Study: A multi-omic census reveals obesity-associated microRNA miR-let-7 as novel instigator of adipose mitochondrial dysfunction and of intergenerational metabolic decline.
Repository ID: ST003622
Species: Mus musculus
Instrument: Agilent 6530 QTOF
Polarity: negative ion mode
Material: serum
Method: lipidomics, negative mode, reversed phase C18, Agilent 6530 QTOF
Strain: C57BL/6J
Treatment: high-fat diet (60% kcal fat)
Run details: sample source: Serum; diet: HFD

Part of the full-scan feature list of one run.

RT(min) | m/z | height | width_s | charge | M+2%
8.67 | 724.681 | 4.0e3 | 10 | 1 | 28
8.68 | 711.669 | 7.4e3 | 5 | 1 | -
8.69 | 694.670 | 3.9e3 | 8 | 1 | -
8.69 | 686.622 | 3.9e3 | 6 | 1 | 44
8.70 | 754.693 | 4.8e3 | 9 | 1 | 25
8.73 | 722.668 | 3.7e3 | 13 | - | -
8.93 | 738.698 | 5.9e3 | 8 | 1 | 19
11.12 | 265.151 | 5.2e3 | 53 | - | -
11.30 | 305.219 | 5.8e3 | 43 | - | -
11.31 | 277.188 | 4.2e3 | 46 | - | -
11.90 | 305.219 | 4.2e3 | 18 | - | -
12.48 | 305.220 | 4.3e3 | 17 | - | -
12.59 | 305.219 | 3.9e3 | 4 | - | -
12.64 | 288.016 | 3.9e3 | 20 | - | -
13.82 | 288.017 | 6.0e3 | 59 | 1 | -
